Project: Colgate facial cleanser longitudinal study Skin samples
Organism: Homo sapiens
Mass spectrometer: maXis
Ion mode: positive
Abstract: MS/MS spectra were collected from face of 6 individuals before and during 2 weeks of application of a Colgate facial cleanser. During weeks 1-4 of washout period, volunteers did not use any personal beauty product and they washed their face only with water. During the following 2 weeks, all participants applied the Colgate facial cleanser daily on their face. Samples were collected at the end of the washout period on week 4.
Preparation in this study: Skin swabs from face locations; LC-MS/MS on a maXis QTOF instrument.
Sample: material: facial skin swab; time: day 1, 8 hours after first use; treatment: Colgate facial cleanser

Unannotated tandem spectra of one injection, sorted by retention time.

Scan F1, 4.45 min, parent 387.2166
- ++++ 70-100%: 184.1361 187.1527 345.1927 125.0943 109.0613 95.0837 207.0759 307.1970 165.0886 272.1500 343.1768 188.1079 221.1572 319.0948 166.0666
- +++ 30-70%: 353.1974 182.0830 342.3044 181.1160 303.1924 305.1996 385.1927 351.2047 309.2021 308.1559 212.1423 346.0987 368.2774

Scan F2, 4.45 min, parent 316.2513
- ++++ 70-100%: 316.2538
- +++ 30-70%: 253.0902 122.0669 149.0642
- ++ 10-30%: 168.1356 175.0921 183.1385 281.1604 263.1021 281.1877 105.0351 229.1524 296.2011 252.2072 149.1353 137.1309 185.0739 280.1990 269.1448 187.0679
- + 0-10%: 245.1842 218.1489 267.2248

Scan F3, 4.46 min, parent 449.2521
- ++++ 70-100%: 447.2258 249.1096 279.2072
- +++ 30-70%: 377.2448 99.0449 351.2141 169.1229 195.1432 191.1080 193.1174 263.1620 291.1648 307.1775 158.1058 179.1405 447.2614 125.0877 133.1043 433.2775 433.2480 208.0768 292.2018 309.1511 210.0821 259.1718 275.1023 251.1627 413.2531

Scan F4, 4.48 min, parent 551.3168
- ++++ 70-100%: 311.1672
- +++ 30-70%: 551.3218 549.2972
- ++ 10-30%: 349.1827 184.0721 265.1395 290.2101 549.3574 184.0829 548.3470 87.0454 135.1190 249.1469 261.0995 123.0821 249.1089 312.1706 367.2062 344.1904 99.0342 221.1551 532.3165 409.6605 215.1178 198.1312
- + 0-10%: 159.1196 228.9194 123.0527

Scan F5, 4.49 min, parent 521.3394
- ++++ 70-100%: 519.3163
- +++ 30-70%: 311.1707 111.0829 179.1052
- ++ 10-30%: 268.0742 167.0698 123.0749 167.0892 323.2132 160.0869 183.0759 342.1025 519.2264 95.0508 123.0411 199.1374 331.1434 207.0589 502.2695 502.3147 235.0921 247.1733 137.1033 245.1439 288.1442 261.1213 97.0609 258.1204

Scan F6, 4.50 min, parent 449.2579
- ++++ 70-100%: 449.2643
- +++ 30-70%: 447.2308
- ++ 10-30%: 295.1487 351.2119 433.2747 431.2423 227.1299 121.0369 447.1961 95.0835 167.0697 429.2356 175.1091 415.2614
- + 0-10%: 181.0812 395.1729 178.0974 233.1579 176.0877 124.0384 113.0940 290.2248 223.1464 245.1354 253.0955 353.1907 171.1007 430.3143

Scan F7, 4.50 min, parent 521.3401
- ++++ 70-100%: 521.3442
- +++ 30-70%: 519.3179
- ++ 10-30%: 311.1649 125.0949 162.0612 285.1808 155.1049 230.1364 175.1180
- + 0-10%: 461.2671 518.2662 263.0939 517.3060 385.1187 241.1499 189.1251 279.1582 505.3580 137.0637 315.1924 397.1169 371.0933 123.1150 243.1651 141.0969 486.2911 335.1791 111.0662

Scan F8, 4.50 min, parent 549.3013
- ++++ 70-100%: 547.3334 311.1617
- +++ 30-70%: 547.2791 263.1225 179.0662 297.1800 203.0866 144.1112 199.1311 282.1422 227.1373 239.1389
- ++ 10-30%: 457.2681 223.1265 284.1862 177.1087 190.1277 240.0774 133.9664 184.0796 547.1865 298.1260 449.1647 337.1091 167.0848 190.1052 377.2035 275.1268

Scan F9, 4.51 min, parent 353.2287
- ++++ 70-100%: 353.2300 351.2094
- ++ 10-30%: 317.2079 224.0607 180.1178 209.1534 163.1094 200.1139 203.0615 335.2037 266.1631 294.1217 96.0461 281.1907 260.2168
- + 0-10%: 175.1060 181.0677 257.1925 250.2024 237.0968 293.1792 337.2110 217.1342 334.2192 306.2140 335.2397 305.1702 334.1380

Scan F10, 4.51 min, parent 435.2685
- ++++ 70-100%: 433.2288 433.2765
- +++ 30-70%: 309.1800 295.1432
- ++ 10-30%: 93.0688 265.1902 193.1230 206.1253 299.2153 318.1743 164.0879 400.2676 399.2209 420.2113 166.0951 387.3090 251.1390 263.1435 231.1317 278.2008 135.0834 351.1854 173.1028 223.1417 419.2583 269.1664 279.1333 246.9425

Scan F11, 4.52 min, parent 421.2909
- ++++ 70-100%: 421.2940
- ++ 10-30%: 419.2273 403.2821 221.1181
- + 0-10%: 123.0825 419.2748 361.2246 181.0820 235.1316 175.1446 331.1777 300.1742 289.1838 95.0831 359.1994 167.0735 285.1948 206.1354 233.1165 237.1398 151.1104 405.2242 279.1556 385.2746 207.0972 121.0689 128.0772 198.0067

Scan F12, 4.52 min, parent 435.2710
- ++++ 70-100%: 433.2613
- +++ 30-70%: 183.1012
- ++ 10-30%: 163.0778 251.1853 153.0938 205.1275 121.1051 127.0703 418.2691 271.1277 155.0976 175.1131 249.1498 317.1804 213.0424 417.2724 167.1055 226.1670 157.0794 177.1052 351.1648 376.2176 423.2385 295.1505 209.0835 224.1326 399.2872 165.1304

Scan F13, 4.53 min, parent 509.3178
- ++++ 70-100%: 507.2730
- +++ 30-70%: 433.2585 507.3174 212.1030 190.1248 304.0923 435.1949 99.0469 179.1372 141.0940 150.0893 181.0435 306.1681 209.1308 143.1109 304.0535 448.2366 221.1581 121.0723 329.1738 465.2747
- ++ 10-30%: 149.1013 213.1120 315.1675 137.0846 125.0663 490.2488 203.0918

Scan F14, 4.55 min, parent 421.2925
- ++++ 70-100%: 421.2957
- ++ 10-30%: 419.2772 419.2349 403.2835
- + 0-10%: 97.0686 235.1338 321.1631 315.2047 361.2645 170.0792 173.0983 182.0848 263.1278 180.0963 352.1746 225.0675 224.1273 193.1225 242.2289 295.1642 375.2155 313.1786 179.1427 416.1467 209.1452 244.1544 347.1840 405.2170

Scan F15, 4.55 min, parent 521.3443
- ++++ 70-100%: 521.3422
- +++ 30-70%: 519.3183
- ++ 10-30%: 501.3090 99.0465 503.3257 207.1319 365.1870 110.0609 159.1207 281.1384 119.0911 315.1676 475.2029 217.1387 329.1980
- + 0-10%: 227.1150 251.0960 321.2296 123.0436 139.0519 147.0853 289.1508 309.1591 323.1316 485.3309 157.0838 461.2394 205.0849

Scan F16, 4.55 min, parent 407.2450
- ++++ 70-100%: 405.2300 405.2572 139.0465 341.2104 265.1397 247.1848
- +++ 30-70%: 235.0953 391.1713 179.0693 126.1010 405.1770 167.1425 99.0830 215.1920 324.1764 267.1228 263.2039 274.2288 294.1436 165.0868 388.1554 375.2202 123.0403 177.1276 167.1078 329.2169 165.1276 243.1684

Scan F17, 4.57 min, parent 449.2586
- ++++ 70-100%: 447.2624 193.1192
- +++ 30-70%: 447.2995 195.0968 351.1796 331.1772 351.2115
- ++ 10-30%: 251.1691 125.0960 301.1901 260.1507 217.0704 291.1573 148.0836 389.1969 415.2591 429.2388 214.1055 233.0862 406.2838 388.3094 163.1119 446.0240 243.1250 274.1744 127.0726 335.1898 407.1494

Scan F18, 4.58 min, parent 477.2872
- ++++ 70-100%: 477.2852
- +++ 30-70%: 475.2686
- ++ 10-30%: 228.1342 443.3048 353.2018 281.0699 132.0610 475.2039 208.1388 269.1208 317.2201 175.0817 269.1386 175.1057 320.1779 441.2567 439.2726 156.0780 475.3387 107.0893 306.2785 239.1208 397.2954 235.0914 317.1700 233.1637 345.1793 173.0348

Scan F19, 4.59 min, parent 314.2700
- ++++ 70-100%: 149.0618 278.2551
- +++ 30-70%: 314.2734 296.2661 295.2354
- ++ 10-30%: 195.1835 296.2112 279.2494 297.2090 277.2238 135.1109 113.0851 259.2476 248.0905 277.1423 219.1426 312.2152 137.0957 277.1907 251.1285 170.0903 295.2088 227.0305 279.1995 193.0865 150.0631 248.2338 207.1087

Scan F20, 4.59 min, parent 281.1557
- ++++ 70-100%: 281.1566
- +++ 30-70%: 168.0488
- ++ 10-30%: 247.1729 181.1732 240.1143 121.0622 219.0639 212.0928 263.1928 161.1006 265.2178 263.1590 180.1889 254.2039 177.0810 185.0974 151.1163 264.2089 97.0646 107.0430 253.0970 258.0780 111.0440 200.1185 187.1185 245.1500 279.1891 217.1203

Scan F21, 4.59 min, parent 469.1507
- ++++ 70-100%: 467.2559
- +++ 30-70%: 127.0715 449.2062 163.1129 233.0783 259.0944 450.3115 93.0674 139.0428 153.0865 153.0464
- ++ 10-30%: 433.2659 361.2522 407.2959 147.0417 148.0968 260.1352 410.1806 109.0695 193.0897 323.0325 327.0511 438.2560 347.1047 143.1030 99.0384 121.0620 133.0872

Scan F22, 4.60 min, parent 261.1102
- ++++ 70-100%: 183.1110 244.1266 201.1691 201.0673 111.0833
- +++ 30-70%: 243.1620 227.1608 141.0046 99.0779 125.1023
- ++ 10-30%: 241.1689 225.1626

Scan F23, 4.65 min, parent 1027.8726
- ++++ 70-100%: 240.2335
- +++ 30-70%: 343.2957 685.5867
- ++ 10-30%: 686.5851 241.2354 344.3012
- + 0-10%: 365.2715 687.5974

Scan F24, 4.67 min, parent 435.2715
- ++++ 70-100%: 435.2677
- ++ 10-30%: 433.2532
- + 0-10%: 417.2538 135.0753 237.1046 418.2667 173.1086 123.0431 355.2304 175.0848 205.1323 317.1942 420.2504 231.0934 83.0488 222.1173 277.1257 333.1850 251.1318 155.1193 318.1769 136.0072 305.0705 175.1186 323.0051 183.1064 246.1725 274.1761

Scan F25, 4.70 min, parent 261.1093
- ++++ 70-100%: 227.1727 184.0712
- +++ 30-70%: 185.1359 249.0713 163.1064 175.1486 188.1579

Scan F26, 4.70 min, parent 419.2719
- ++++ 70-100%: 127.1028 337.1534 417.1646 111.1237 383.2749 109.0679 245.1510 371.1468
- +++ 30-70%: 199.1492 182.0467 187.0571 223.1402 99.0445 244.2244 401.2253 99.0735 402.2702 263.0939 227.1273 374.1958 197.1004 417.2646 223.1159 179.0664 399.2498 401.2836 357.1461 303.1677

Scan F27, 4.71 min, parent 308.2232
- ++++ 70-100%: 308.2276
- + 0-10%: 94.0647 290.1888 275.2094 225.0469 236.2088 123.0381 291.1743 306.2042 123.1251 165.1216 280.2280 159.1098 215.1528 97.0639 213.1787 260.1770 161.1351 207.1466 127.0758 261.1668 159.0805 205.1130 157.1042 109.1044 250.1280 113.0620 245.1166

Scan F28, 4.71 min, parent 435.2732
- ++++ 70-100%: 435.2773
- +++ 30-70%: 433.2592
- ++ 10-30%: 433.2141
- + 0-10%: 276.1326 415.2571 433.3578 417.2729 354.2209 251.1270 321.1825 377.2344 203.1068 329.2711 177.0471 298.1887 377.3161 417.3130 217.1501 401.2807 401.1823 189.1425 209.0766 222.0063 296.1601 387.2168 170.1038 231.1237 419.2542

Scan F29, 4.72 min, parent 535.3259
- ++++ 70-100%: 535.3239
- +++ 30-70%: 533.3106
- ++ 10-30%: 419.2528 518.3331 184.1233
- + 0-10%: 393.2272 165.0886 151.0417 519.3318 141.1031 233.1525 519.2981 533.2250 175.0789 177.0948 191.1055 213.1173 184.0768 517.3243 207.1009 205.1211 203.1002 508.3823 497.2761 209.1528 295.1562 206.0801 532.2927

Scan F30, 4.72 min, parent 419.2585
- ++++ 70-100%: 419.2556
- +++ 30-70%: 417.2679
- ++ 10-30%: 209.1233 417.2168 121.0274 131.0873 269.1914 250.1544
- + 0-10%: 139.0655 207.1090 183.1055 334.1484 193.1285 155.0627 182.1373 265.1464 165.0742 229.0930 179.0963 381.2090 123.0469 151.0722 125.0984 201.0618 231.1568 267.1071 368.9771 199.1237

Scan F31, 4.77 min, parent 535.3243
- ++++ 70-100%: 535.3213 533.3010
- +++ 30-70%: 518.3220
- ++ 10-30%: 184.0744 393.2267 335.1891 195.0992 377.2505 185.0843 218.1288 373.2274 243.1658 149.0971 479.3217 267.1898 364.2209 497.2827 177.0932 229.1114 251.1283 142.0943 269.1694 270.1727 279.1624 178.0897 211.1061 519.3172 387.2862

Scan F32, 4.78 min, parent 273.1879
- ++++ 70-100%: 117.0512 245.1793 151.1189
- +++ 30-70%: 256.2630 159.0779 174.1402 230.2298 271.2778
- ++ 10-30%: 110.1036

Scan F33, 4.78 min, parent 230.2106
- ++++ 70-100%: 230.2082
- ++ 10-30%: 212.2027
- + 0-10%: 213.1847 95.0452 156.0673 213.2043 175.1105 165.1623 167.1369 172.1155

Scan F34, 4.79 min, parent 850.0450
- ++++ 70-100%: 807.9977
- ++ 10-30%: 850.0442 675.9784 809.0313 236.9547
- + 0-10%: 563.9705 655.9723 228.9005 695.9915 465.2584 227.9258 173.0945 121.0768

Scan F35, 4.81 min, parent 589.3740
- ++++ 70-100%: 277.1813 207.1064
- +++ 30-70%: 221.1208 193.0927
- ++ 10-30%: 99.1166 111.1191 179.0775 235.1430 295.1917 85.0980 125.1304 278.1764 589.3701 208.1130 237.1443 339.1632 165.0551 587.3682 113.1347 211.0938 257.1936 97.1042
- + 0-10%: 213.1050 127.0857 99.0496 553.3410 195.0969 127.1524

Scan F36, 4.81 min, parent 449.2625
- ++++ 70-100%: 449.2622
- ++ 10-30%: 432.2428 431.2613 447.3120 99.0453 447.2321 163.0718 429.2479 121.0362
- + 0-10%: 131.0773 187.1234 161.0959 173.0927 200.1091 194.1185 229.1414 159.0589 389.2230 205.1513 175.1349 258.1525 259.1262 333.2180 403.2443 183.1289 225.0794 431.2295 324.2042

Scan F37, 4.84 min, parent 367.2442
- ++++ 70-100%: 367.2396
- ++ 10-30%: 365.2299
- + 0-10%: 365.1346 189.1174 147.1167 195.1308 196.1296 313.2097 246.1861 311.2272 297.1756 213.1308 329.2003 159.1153 157.0820 275.2038 108.0772 257.1555 261.0525 350.2017 160.1232 208.1334 153.1246 221.1117 223.0836 263.1727 349.1910 364.6844

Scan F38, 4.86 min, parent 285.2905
- ++++ 70-100%: 285.2943 240.2377
- ++ 10-30%: 240.2055
- + 0-10%: 243.2399 151.0781 223.0804 180.1739 179.1091 283.1559 262.2541 99.0418 200.1199 171.0918 207.1759 267.1901 249.1906 175.1079 266.1785 268.1869 185.1221 241.2315 257.0367 266.2094 251.2028 253.0951 155.1066 170.0851 252.0619

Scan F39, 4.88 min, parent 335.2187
- ++++ 70-100%: 333.2089
- +++ 30-70%: 316.2956 317.2175 299.2857
- ++ 10-30%: 333.1746 317.2984 268.2574 251.2386 161.1254 179.1092 253.1892 278.2000 147.1263 316.1898 173.1335 296.1513 309.1613 316.2397 107.0812 288.2386 177.0782 224.1070 256.2306 274.1075 299.1736 333.2819 165.1193 315.2281

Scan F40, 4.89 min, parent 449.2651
- ++++ 70-100%: 447.2573 251.1213
- +++ 30-70%: 193.1248 259.1639 413.2108 430.2349 305.1482 175.0898 429.1793 431.2592 143.0805 215.1391 429.2685 321.1507 214.1061 185.1325 429.1996 167.0472 262.1869 432.2531 381.2103 183.1082 186.1266 252.2831 265.1831 373.1830 107.0841 171.0515

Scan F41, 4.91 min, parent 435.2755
- ++++ 70-100%: 435.2776
- ++ 10-30%: 433.2497 415.2573 139.0513
- + 0-10%: 342.2206 433.1353 217.0842 261.2261 305.1231 206.0639 179.1105 419.3074 259.1394 153.0898 201.1660 379.1122 403.1098 147.0872 265.1474 263.1575 418.2770 392.3206 245.0213 377.2254 175.1280 277.1382 401.2323 241.1711

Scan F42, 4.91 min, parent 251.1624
- ++++ 70-100%: 251.1618
- ++ 10-30%: 175.1086 100.0872 169.1252 179.0663 109.0578 152.1015 188.1098 187.0732 213.0274 235.1791
- + 0-10%: 203.1286 148.0727

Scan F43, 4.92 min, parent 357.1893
- ++++ 70-100%: 357.1865
- +++ 30-70%: 254.2501
- + 0-10%: 317.1763 273.1805 231.0828 279.1913 298.1455 278.1977 173.1292 179.1139 355.2984 320.2637 322.1769 121.0621 280.2195 127.0803 256.2477 302.2191 163.0773 235.0968 203.1178 355.1350 352.1172 257.0622 201.1259 267.1644 275.2042 197.1865

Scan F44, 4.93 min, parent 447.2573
- ++++ 70-100%: 245.1452 447.2508
- +++ 30-70%: 227.1296 223.1302 163.1369 278.1773 128.0780
- ++ 10-30%: 303.1823 209.1507 207.1367 303.0572 149.1354 259.1272 203.1388 351.1220 159.1156 305.1328 208.1390 99.0475 429.2831 185.1036 209.1143 161.0576 229.1551 427.2708 301.1783 329.1752 445.2159

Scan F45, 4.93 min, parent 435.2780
- ++++ 70-100%: 433.2590
- +++ 30-70%: 109.1024 175.1093 145.0951 204.1531 217.1258 177.0662 351.2324 246.1157 132.0667 109.0632 153.0868 417.1989 105.0668 341.1962 227.1695 185.1234 299.1568
- ++ 10-30%: 168.1317 237.1401 249.1491 294.1633 353.2020 111.0825 264.0926 272.1290 301.1755 205.1169

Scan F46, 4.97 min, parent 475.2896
- ++++ 70-100%: 473.2420
- +++ 30-70%: 90.0651 377.2649 473.1924 123.0406 151.0797 151.1088 241.1340 244.1776 259.1583 205.0770 458.2577 93.0700 207.0952 183.1300 457.3635 455.2867 83.0461 171.1163 199.1417 228.1393 253.1441 163.1133 101.0576 289.1772 179.0673 211.1426 425.2963

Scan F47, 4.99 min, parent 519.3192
- ++++ 70-100%: 519.3251
- ++ 10-30%: 517.3231
- + 0-10%: 517.2792 193.1659 153.0901 403.2402 385.2392 177.0859 123.0733 75.0462 133.0660 339.2418 391.2001 243.0628 234.1670 463.2504 193.1142 465.2997 293.1811 279.1719 209.1149 105.0689 99.0801 379.2299 467.2929 233.0847 246.1377 206.0734

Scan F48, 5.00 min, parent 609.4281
- ++++ 70-100%: 607.3716
- +++ 30-70%: 287.2058 305.2215
- + 0-10%: 306.2233 114.0535 289.1992 143.1050 155.1021 327.2013 288.2157 309.1584 304.1644 268.1527 141.0865 390.1927 211.1416 302.1711

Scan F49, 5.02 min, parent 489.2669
- ++++ 70-100%: 487.2936
- +++ 30-70%: 431.2864 119.0716 386.1684 177.1655 219.1449 341.2355 163.1206 190.0974 288.1298 191.1107 237.1467 267.1499 319.2192 487.3332 175.1499 209.1585 223.1786 141.0883 470.3325 205.1336 127.0601 123.0540 373.2395 251.0949 255.0307 107.0829 249.0426

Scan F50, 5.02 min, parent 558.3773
- ++++ 70-100%: 171.1441
- +++ 30-70%: 558.3733 169.1176 171.1260 233.0822 541.3423 267.1673 154.1058 542.2908 206.0769 210.1512 556.3411
- ++ 10-30%: 161.1229 281.1329 172.0909 307.1452 323.2125 502.2371 193.1206 215.1746 254.2215 484.3292 321.1566 337.2472 555.2714 163.0817 445.2266 419.2341

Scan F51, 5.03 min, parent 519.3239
- ++++ 70-100%: 517.3079
- +++ 30-70%: 517.2495
- ++ 10-30%: 247.1184 289.2404 131.0884 499.3047 461.3506 254.2224 160.0732 369.2400 323.2065 291.1605 394.0922 155.1062 420.2960 503.3399 147.1248 309.1688 123.0409 127.0796 293.2091 331.1843 149.1059 177.1211 202.1619 171.1266 369.9885 404.2303
